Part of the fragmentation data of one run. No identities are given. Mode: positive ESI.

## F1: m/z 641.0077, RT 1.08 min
+++ > 30 % | 602.0259
++ 10–30 % | 603.0333, 602.0726, 598.2816, 582.0215, 574.0085, 560.0566, 552.7690, 545.1885, 542.9983, 525.9306, 478.0209, 477.9902, 452.0532, 449.0975, 402.1963, 354.9484, 330.9395, 315.1180, 310.2052, 304.2693
+ ≤ 10 % | 301.0437

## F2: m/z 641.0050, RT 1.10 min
+++ > 30 % | 639.1583, 623.0189, 602.0267, 562.0098, 531.0436, 284.1069
++ 10–30 % | 639.2136, 621.2166, 603.0071, 582.0269, 553.1265, 544.9257, 542.7933, 540.0170, 537.9967, 519.9995, 518.0128, 513.8806, 455.9816, 438.0786, 389.2071, 370.0989, 356.2245, 300.9826, 272.1205, 251.1471, 234.0728, 221.0995

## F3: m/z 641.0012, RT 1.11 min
+++ > 30 % | 602.0209, 394.1204
++ 10–30 % | 637.9875, 622.0143, 603.0209, 601.9694, 599.2006, 583.0197, 540.0102, 539.6532, 487.9243, 481.1341, 477.1605, 448.0460, 446.0682, 432.1371, 430.1868, 400.0954, 382.1048, 374.0253, 366.9631, 356.0271, 270.9918, 248.1558, 165.9414
+ ≤ 10 % | 540.9359, 540.1475, 380.0886

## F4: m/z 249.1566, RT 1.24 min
+++ > 30 % | 249.1576
++ 10–30 % | 214.9619
+ ≤ 10 % | 212.0774, 204.1095, 183.0107, 167.9155

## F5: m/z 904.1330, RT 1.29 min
+++ > 30 % | 644.0180, 283.1042
++ 10–30 % | 900.4296, 867.8417, 736.0009, 695.8942, 686.5959, 655.5871, 645.0231, 622.0190, 500.0851, 433.0818, 251.1397
+ ≤ 10 % | 902.1779, 790.9390, 790.0435, 763.0096, 745.9658, 736.8070, 711.1478, 657.3213, 619.1151, 615.0100, 601.9979, 559.1922, 465.0334, 356.0764, 245.0392

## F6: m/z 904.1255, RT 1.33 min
+++ > 30 % | 644.0137, 284.1065, 283.1036
++ 10–30 % | 788.3033, 737.9219, 372.0793, 339.1125, 301.1039, 285.1097, 249.1501, 239.0897
+ ≤ 10 % | 842.8414, 760.7062, 693.9459, 644.9709, 614.1817, 608.9827, 600.1492, 559.9201, 552.6240, 528.1177, 487.0515, 472.1576, 439.6696, 283.1895, 283.0565, 204.8477, 198.8529

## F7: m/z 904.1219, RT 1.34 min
+++ > 30 % | 643.9997, 283.1036
++ 10–30 % | 645.0216, 630.9144, 622.0302, 564.5729, 559.2272, 552.0806, 537.5546, 512.0301, 444.0038, 402.4754, 398.8720, 359.0565, 299.0664, 263.0983, 249.1497
+ ≤ 10 % | 703.0232, 677.9822, 643.9347, 593.9492, 577.0714, 575.0822, 570.4786, 411.0359, 284.1000, 281.1042, 242.8927

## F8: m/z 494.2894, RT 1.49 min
+++ > 30 % | 268.1145, 249.1572
++ 10–30 % | 385.0574, 335.9726, 324.1161, 268.0861, 235.1393, 200.0611
+ ≤ 10 % | 465.1886, 429.2265, 334.1005, 317.0791, 317.0423, 314.1814, 297.1557, 295.1766

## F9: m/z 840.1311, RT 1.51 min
+++ > 30 % | 644.0154, 622.0411
++ 10–30 % | 680.0361, 645.0265, 644.1017, 581.1490, 579.2766, 540.8955, 539.9827, 538.1279, 526.4823, 505.9915, 501.1230, 443.1031, 425.9768, 419.0659, 410.9772, 389.8052, 381.0472, 357.1259, 348.0744, 219.1108, 217.0948, 144.0803
+ ≤ 10 % | 643.7965, 467.1653, 329.0096, 241.0744

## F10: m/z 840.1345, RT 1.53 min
+++ > 30 % | 644.0124, 622.0258
++ 10–30 % | 398.1651, 217.0973, 144.0783
+ ≤ 10 % | 713.9120, 648.5496, 644.9677, 639.7672, 623.0576, 581.1865, 554.7240, 550.6265, 546.0656, 535.7823, 522.8695, 520.0414, 427.0806, 426.1532, 400.1576, 395.0621, 389.1785, 377.0830, 345.3305, 300.0797, 293.1146, 264.9609, 223.0936

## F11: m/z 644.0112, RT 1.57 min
+++ > 30 % | 644.0114, 602.0333
++ 10–30 % | 637.9697, 603.0226, 582.0256, 448.1469, 431.1921, 393.0108, 353.9507, 353.0868, 277.0371, 268.9882, 248.9751, 219.1110, 188.0392, 159.9810
+ ≤ 10 % | 624.9822, 602.1151, 598.9845, 567.8609, 521.9405, 518.0272, 436.1165, 409.1037, 397.1309, 352.8543, 238.0364, 197.1268

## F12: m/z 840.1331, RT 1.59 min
+++ > 30 % | 644.0044, 622.0203
++ 10–30 % | 645.0154, 641.4824, 623.0404, 505.1125, 429.0700
+ ≤ 10 % | 740.2468, 716.9722, 715.9500, 685.6235, 675.9492, 663.9602, 644.4407, 631.5517, 594.0273, 558.0136, 491.9162, 451.8107, 415.9809, 380.1938, 362.1100, 337.9866, 289.1456, 254.8236, 220.0832, 218.0722, 217.0909

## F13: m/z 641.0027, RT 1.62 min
+++ > 30 % | 603.0182, 602.0216
++ 10–30 % | 637.9827, 632.0970, 631.0049, 602.1370, 582.0227, 577.0087, 540.0123, 517.9953, 445.0325, 429.2144, 428.1505, 424.1771, 386.7814, 379.2137, 353.0836, 271.1088, 209.0947, 197.1255, 197.0505
+ ≤ 10 % | 601.9313, 594.4710, 589.4915, 562.1189, 535.7571, 498.9884, 368.1031

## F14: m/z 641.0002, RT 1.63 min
+++ > 30 % | 602.0165
++ 10–30 % | 604.9873, 603.0058, 520.0076, 475.0496, 408.0154, 407.1231, 331.9565, 287.2070, 203.1082
+ ≤ 10 % | 633.2018, 630.9842, 621.9575, 601.9117, 582.0158, 558.0058, 542.0063, 539.9943, 529.6168, 477.9947, 458.0101, 447.2107, 445.0414, 424.1203, 419.9899, 358.1258, 282.1567, 233.9803

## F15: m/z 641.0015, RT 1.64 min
+++ > 30 % | 641.0004, 603.0236, 602.0165, 582.0110
++ 10–30 % | 631.0005, 620.0125, 604.2034, 601.0077, 583.0304, 545.0620, 541.0137, 540.0027, 511.9798, 459.1621, 400.9527, 393.0889, 390.9541, 371.9755, 358.0805, 331.1741, 330.9941, 319.1518, 311.0852, 271.9976, 248.9692, 241.8399, 226.9735, 185.1376

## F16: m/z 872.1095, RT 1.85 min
+++ > 30 % | 644.0074
++ 10–30 % | 763.9080, 644.9962, 623.0315, 592.1600, 544.0626, 518.5485, 515.9601, 476.5624, 452.0608, 438.9202, 386.1101, 342.8333, 255.1065, 252.0835, 251.0856, 207.0632
+ ≤ 10 % | 838.9955, 828.0039, 790.8089, 758.1133, 740.8890, 730.4907, 721.6187, 705.9736, 544.9656, 540.7050, 505.5562

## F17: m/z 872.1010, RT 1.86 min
+++ > 30 % | 644.0046
++ 10–30 % | 644.9995, 643.9452, 562.7446, 251.0834, 176.9139
+ ≤ 10 % | 703.2864, 674.8340, 646.0190, 642.2852, 602.0415, 569.7740, 563.9755, 544.9759, 535.1746, 519.0194, 487.1949, 440.8758, 395.8665, 317.0276, 268.0731, 259.9372, 254.8185, 254.0302, 251.0450, 214.9822, 207.0245, 168.8610

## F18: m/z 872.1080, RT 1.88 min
+++ > 30 % | 644.0182
++ 10–30 % | 827.8018, 645.0522, 644.9861, 599.0735, 540.8910, 538.9476, 508.0349, 450.8487, 291.0854, 251.0780, 170.0609
+ ≤ 10 % | 740.9282, 662.9818, 584.8404, 564.5886, 519.1940, 515.2070, 475.1895, 382.9747, 372.1474, 296.0766, 271.9385, 268.0549, 268.0325, 254.9450, 253.0646, 250.1360

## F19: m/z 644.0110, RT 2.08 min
+++ > 30 % | 644.0172, 602.0422
++ 10–30 % | 639.9628, 603.0248, 601.9860, 558.0458, 537.2787, 522.0125, 513.1614, 506.3691, 498.2188, 497.1371, 457.9771, 455.9444, 445.1602, 415.0128, 285.1384, 281.9906, 242.9295, 219.1119, 213.1320
+ ≤ 10 % | 617.9688, 567.0568, 562.0122, 540.9758, 539.9923, 489.8032, 349.9718

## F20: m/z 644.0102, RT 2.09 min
+++ > 30 % | 644.0112, 602.0314
++ 10–30 % | 642.2853, 617.9562, 601.9608, 582.0248, 562.0245, 475.9945, 455.9690, 435.0206, 416.1385, 361.0463, 335.1013, 332.9506, 270.9820, 238.1120, 228.9972, 201.0997, 197.0679, 187.0951, 115.0462
+ ≤ 10 % | 603.0434, 572.0550, 508.1614, 426.2652, 396.9490, 373.9448, 322.9424

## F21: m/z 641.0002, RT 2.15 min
+++ > 30 % | 602.0281
++ 10–30 % | 622.0292, 603.0847, 603.0345, 591.0844, 583.0272, 582.0323, 558.0023, 520.8615, 518.0836, 518.0219, 472.0876, 469.0180, 467.5121, 462.2094, 456.0107, 381.2108, 267.9301, 211.0649, 134.0724
+ ≤ 10 % | 637.9788, 598.0504, 570.9238, 570.2013, 558.0441, 508.1012, 455.0987, 395.9628

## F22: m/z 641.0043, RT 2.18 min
+++ > 30 % | 602.0219
++ 10–30 % | 641.0029, 622.2414, 603.0287, 551.4400, 517.9905, 455.9760, 393.2086, 284.1693, 170.0776
+ ≤ 10 % | 602.0917, 601.9647, 601.7306, 596.2976, 582.0126, 580.1976, 564.9672, 541.0234, 540.0145, 538.0500, 471.0125, 401.1396, 394.1471, 371.9778, 354.1539, 289.9761, 265.1017, 178.1102

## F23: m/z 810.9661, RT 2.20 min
+++ > 30 % | 608.2188, 421.1412, 218.0629, 188.0925, 170.0829
++ 10–30 % | 777.3111, 764.0214, 711.9410, 671.4866, 649.6140, 644.0214, 609.2263, 595.1111, 480.9776, 423.1526, 422.1518, 405.1460, 388.1584, 387.1069, 209.1293, 204.0873, 191.0957, 170.1915, 168.0538, 147.0838, 144.0681, 138.0574, 126.0675

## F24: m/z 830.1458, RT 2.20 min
+++ > 30 % | 209.1268
++ 10–30 % | 622.0210, 215.1401, 209.0969
+ ≤ 10 % | 713.9539, 700.9434, 700.2786, 675.8995, 649.9254, 648.2424, 643.9559, 630.2136, 628.0571, 560.0629, 548.9828, 499.1762, 493.1744, 488.8350, 482.2115, 462.0159, 409.0524, 282.0634, 235.1051, 210.1197, 210.0695, 209.0717, 209.0334, 138.0569

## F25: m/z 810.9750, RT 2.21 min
+++ > 30 % | 608.2369, 188.0919, 170.0820
++ 10–30 % | 421.1432, 405.1423, 218.0640, 204.0927, 128.0671
+ ≤ 10 % | 792.0302, 727.9197, 622.0421, 609.2362, 576.1187, 530.3268, 487.0725, 485.1026, 391.1790, 286.0735, 245.1271, 237.0773, 236.0787, 206.0991, 200.0370, 189.0612, 188.1370, 186.0684, 171.0812, 110.0621

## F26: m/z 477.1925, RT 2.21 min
+++ > 30 % | 477.1896, 378.1238, 263.0609, 237.1181
++ 10–30 % | 377.1272, 376.1453, 370.1640, 369.1948, 366.0825, 293.1006, 265.0708, 249.1453, 242.0794, 238.1204, 236.1042, 235.0744, 229.0491, 197.9176, 168.0648, 113.0829
+ ≤ 10 % | 419.2389, 278.9418, 251.1303

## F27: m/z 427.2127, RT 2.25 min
+++ > 30 % | 215.1384
++ 10–30 % | 216.1471, 216.1235, 140.0723
+ ≤ 10 % | 397.1200, 360.1647, 341.1579, 337.1735, 269.1554, 264.1281, 259.1986, 250.0857, 249.0846, 236.0891, 233.1025, 223.1477, 220.1149, 219.0701, 217.1523, 217.1378, 192.1101, 170.1330, 167.0734, 155.9795, 154.0894, 152.0992, 113.0708, 113.0546

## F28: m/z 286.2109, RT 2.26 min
+++ > 30 % | 182.1159
++ 10–30 % | 241.1516, 199.1435, 183.1219, 152.0174
+ ≤ 10 % | 284.3148, 269.0397, 242.1509, 230.9912, 222.8574, 201.1626, 199.2496, 199.1943, 191.0023, 181.1340, 180.0979, 179.0945, 157.0557, 155.1151, 143.1067, 140.1035, 113.0770, 110.0930

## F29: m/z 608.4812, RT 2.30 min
+++ > 30 % | 218.0665, 188.0904, 170.0798, 138.0541
++ 10–30 % | 421.1469, 405.1411, 204.0865, 200.0592, 169.0656, 168.0681, 128.0710, 127.0554, 126.0540, 111.0443, 96.0417
+ ≤ 10 % | 473.0976, 422.1467, 406.1477, 405.8387, 336.1933, 219.0775, 205.0878, 189.1049, 186.1076, 185.9335, 182.0417, 144.0698, 128.1098

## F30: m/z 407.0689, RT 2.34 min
+++ > 30 % | 215.0272
++ 10–30 % | 211.1390, 99.9873
+ ≤ 10 % | 393.9658, 362.2188, 353.2051, 342.1519, 337.1122, 323.2169, 310.0852, 297.0288, 248.9951, 239.9504, 238.1145, 230.1462, 230.1140, 217.0290, 216.0143, 202.1293, 196.0831, 176.0732, 167.1023, 157.0634, 143.9926, 133.8908, 132.0114, 125.9982

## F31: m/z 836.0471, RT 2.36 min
+++ > 30 % | 215.0288
++ 10–30 % | 217.0194, 216.0370
+ ≤ 10 % | 833.3181, 797.9725, 762.1750, 735.2359, 679.2010, 677.0880, 669.3243, 644.1774, 640.9966, 631.6382, 629.0252, 605.5869, 596.9158, 547.2161, 515.6029, 512.7961, 503.1671, 483.0582, 395.1865, 338.1352, 330.1331, 329.0560, 213.1074, 168.0659, 125.9983

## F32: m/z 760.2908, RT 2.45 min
+++ > 30 % | 188.0870, 170.0820
++ 10–30 % | 721.9585, 609.2247, 608.2367, 608.2042, 513.1017, 499.4778, 464.5307, 456.1475, 439.2000, 421.1461, 313.1486, 236.0726, 218.1263, 218.0636, 189.0977, 173.1268, 168.0614, 139.0553, 111.0460
+ ≤ 10 % | 636.7174, 617.9981, 565.1114, 550.2105, 467.1884, 260.0795, 171.0766

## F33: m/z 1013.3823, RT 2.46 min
+++ > 30 % | 609.2251, 608.2318, 423.1653, 422.1467, 421.1453, 405.1428, 391.1631, 218.0663, 188.0916, 170.0784, 168.0622
++ 10–30 % | 975.9489, 844.3210, 818.7983, 755.4177, 638.5352, 610.2304, 593.2072, 571.8812, 424.1594, 406.1693, 392.0890, 389.9744, 374.0359, 204.1760, 189.0896, 130.0717, 128.0692

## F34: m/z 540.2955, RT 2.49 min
+++ > 30 % | 223.1413, 217.1180
++ 10–30 % | 496.2900, 485.2231, 438.1685, 424.8524, 416.2813, 394.1494, 371.2284, 328.9601, 319.0218, 312.1800, 306.1538, 303.0814, 289.0866, 280.1118, 257.1268, 195.1539, 181.0910, 180.0789, 167.1478, 155.0764, 115.0849
+ ≤ 10 % | 330.1670, 324.1237, 301.0959, 217.0872, 196.1490

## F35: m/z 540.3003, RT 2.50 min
+++ > 30 % | 223.1391, 217.1164
++ 10–30 % | 540.3051, 417.1783, 416.2808, 407.1184, 388.0166, 354.1923, 353.2073, 324.1889, 311.1866, 302.0879, 279.1918, 249.1190, 227.1370, 224.1550, 214.0886, 199.1432, 195.1456, 172.1301, 167.1592, 163.1096, 139.0938, 136.0713, 128.0733, 99.0959
+ ≤ 10 % | 199.1103, 157.0600

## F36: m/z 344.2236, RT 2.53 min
+++ > 30 % | 211.1427, 193.1326
++ 10–30 % | 257.1421, 254.1512, 253.1532, 194.1299, 166.1177, 153.1123
+ ≤ 10 % | 272.1407, 235.1451, 231.0870, 228.0691, 221.1355, 212.0985, 209.1386, 202.1343, 201.1065, 195.1341, 194.0984, 190.1368, 184.0463, 177.1164, 175.1078, 173.1331, 169.0253, 155.9676, 154.0516, 145.1378

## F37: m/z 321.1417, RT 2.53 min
+++ > 30 % | 321.1432, 233.1247
++ 10–30 % | 234.1073
+ ≤ 10 % | 303.1302, 279.1290, 279.0706, 267.0616, 264.1808, 244.1019, 237.0372, 235.1186, 229.0608, 195.1138, 192.1185, 192.0739, 182.9122, 162.9946, 149.0751, 136.0746, 131.0428, 108.0445

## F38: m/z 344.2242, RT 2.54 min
+++ > 30 % | 193.1339
++ 10–30 % | 281.1443, 257.1488, 253.1498, 211.1465, 176.1052, 166.1204
+ ≤ 10 % | 314.1278, 300.1625, 299.1602, 285.1966, 269.1156, 259.1635, 257.1857, 246.0660, 242.8736, 242.1866, 235.1407, 232.0629, 195.1418, 194.1334, 183.1068, 172.0331, 167.1344, 167.0906, 155.1183, 134.0931, 133.0832

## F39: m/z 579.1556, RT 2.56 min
+++ > 30 % | 301.0714, 279.0913
++ 10–30 % | 303.0780, 302.0755, 204.0444, 186.0362
+ ≤ 10 % | 551.1020, 501.0941, 490.2816, 401.1755, 395.1193, 325.1176, 318.9979, 313.0716, 300.7986, 296.0415, 292.1374, 281.0904, 280.0934, 250.1068, 226.0240, 205.0456, 200.0490, 193.0559, 176.0713, 156.0097, 124.0861, 108.0421

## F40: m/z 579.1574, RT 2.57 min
+++ > 30 % | 301.0702, 279.0898
++ 10–30 % | 186.0384, 124.0875
+ ≤ 10 % | 542.2195, 509.6122, 460.2014, 449.2346, 419.1241, 409.2175, 408.1533, 357.0940, 337.1046, 311.1291, 303.0609, 302.0925, 302.0317, 299.1154, 283.9955, 281.0784, 215.0319, 206.1100, 204.0442, 203.1092, 203.0618, 181.0974, 157.1371, 156.0301

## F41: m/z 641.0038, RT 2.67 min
+++ > 30 % | 640.9984, 602.0256, 586.7158, 566.0132, 540.0256, 538.0002, 394.1570, 327.1570, 226.1318, 195.0337, 189.1083
++ 10–30 % | 624.0473, 603.0243, 591.1877, 540.1759, 518.0120, 503.0992, 485.1965, 459.1816, 436.0754, 432.0571, 411.1732, 390.0671, 371.1965, 369.6799, 313.1560, 212.1010, 196.0517

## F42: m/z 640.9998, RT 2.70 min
+++ > 30 % | 602.0210
++ 10–30 % | 638.2402, 631.7658, 621.9816, 603.0437, 601.9643, 601.6826, 562.0076, 557.1710, 538.0013, 501.6640, 478.0342, 434.9788, 434.1138, 426.9754, 425.2508, 407.0543, 393.9667, 377.1393, 375.1551, 364.0411, 358.1664, 320.1611, 316.0918, 264.1651, 248.0036, 228.1171, 213.1199

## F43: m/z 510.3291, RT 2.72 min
+++ > 30 % | 213.1199, 199.1448
++ 10–30 % | 301.0417, 171.1550
+ ≤ 10 % | 493.7100, 427.2146, 355.1127, 337.1392, 334.1696, 322.0968, 305.0799, 302.1451, 283.1201, 268.1626, 265.1117, 254.1420, 245.0379, 200.1415, 197.1289, 194.1073, 181.0955, 170.0761, 169.1052, 143.1698, 142.0110, 120.0755, 116.0684, 111.0678

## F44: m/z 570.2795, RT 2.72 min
+++ > 30 % | 245.1103
++ 10–30 % | 493.0895, 467.7430, 436.1861, 405.2099, 371.1089, 347.1493, 346.1589, 336.2610, 321.1664, 300.1617, 300.1168, 298.1845, 295.1899, 280.1711, 272.0626, 263.1386, 246.1084, 234.1335, 231.0918, 216.1320, 211.0244, 199.1049, 197.1286, 176.0773, 156.0841, 141.0647
+ ≤ 10 % | 365.9835

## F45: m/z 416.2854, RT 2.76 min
+++ > 30 % | 306.1026
++ 10–30 % | 373.1935, 343.1753, 314.2076, 305.1177, 269.1450, 235.1280, 234.1251, 229.1514, 221.0719, 215.1436, 209.0521, 205.1263, 198.1649, 185.0802, 179.1188, 167.0986, 157.1259, 126.0943, 116.0657
+ ≤ 10 % | 397.1031, 391.2166, 389.1596, 214.1044, 183.1470, 167.0793, 156.0314, 144.0614

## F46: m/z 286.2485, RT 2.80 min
+++ > 30 % | 156.1391
++ 10–30 % | 286.2486, 263.0641, 237.9451, 229.0491, 228.1546, 225.0824, 216.2063, 211.0748, 209.0760, 185.1396, 184.1398, 179.0360, 173.1575, 157.1479, 124.0593, 122.0568, 111.0477
+ ≤ 10 % | 248.1247, 235.0780, 165.0314

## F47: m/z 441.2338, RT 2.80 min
+++ > 30 % | 229.1501, 193.1303
++ 10–30 % | 357.1922, 347.0560, 336.2378, 336.1814, 334.1723, 311.1096, 296.9281, 251.1477, 239.1367, 233.1890, 233.1339, 233.1191, 212.1385, 207.1331, 205.0626, 197.1596, 197.1262, 195.0746, 185.0953, 184.1452, 183.1492, 180.0377, 172.1203, 137.0669, 117.0764, 114.0753

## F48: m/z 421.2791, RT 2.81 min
+++ > 30 % | 211.1446
++ 10–30 % | 306.1041, 212.1418, 207.1364, 192.0959
+ ≤ 10 % | 419.1892, 403.1552, 396.0062, 380.2176, 367.2074, 337.0898, 324.1522, 317.1285, 303.1266, 282.0535, 276.9827, 270.1458, 251.0238, 240.9924, 218.9491, 214.1119, 211.1196, 209.1324, 195.1090, 181.2076, 148.0961, 140.0691, 119.0819

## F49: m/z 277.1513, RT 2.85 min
+++ > 30 % | 277.1535
++ 10–30 % | 185.2003, 172.0764, 131.9500, 131.0603, 104.0533
+ ≤ 10 % | 217.1173, 214.1297, 204.1018, 204.0073, 202.0997, 201.0447, 165.0864

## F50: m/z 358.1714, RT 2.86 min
+++ > 30 % | 358.1715
++ 10–30 % | 300.9911, 213.1216, 212.0861, 212.0490
+ ≤ 10 % | 338.1075, 310.1796, 297.1294, 297.0834, 285.1223, 278.1596, 267.0934, 262.1047, 257.1466, 255.1669, 243.0495, 215.0968, 201.1152, 196.1106, 188.1367, 186.1264, 183.0824, 158.1151, 150.0554, 144.1024, 116.0710, 111.0862

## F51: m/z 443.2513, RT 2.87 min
+++ > 30 % | 197.1281
++ 10–30 % | 338.1327, 324.1923, 298.1084, 233.1307, 232.0910, 219.1373, 214.1210, 213.1671, 189.0990, 169.1003, 141.0666, 120.0589, 118.0831
+ ≤ 10 % | 375.1906, 262.0974, 246.1393, 236.0908, 229.1306, 219.1199, 198.1325, 198.0802, 186.0980, 186.0820, 185.1728, 183.1153, 155.1166, 129.0631

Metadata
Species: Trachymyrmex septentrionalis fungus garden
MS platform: maXis
Sample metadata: latitude and longitude as deposited: 34.92 N, 79.35 W; method: reverse phase C18, ESI positive, maXis Q-TOF; material: fungus garden; extract: dichloromethane-methanol 2:1
Data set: IIN - Fungus-growing T. septentrionalis Gardens Extracts LC-MS/MS
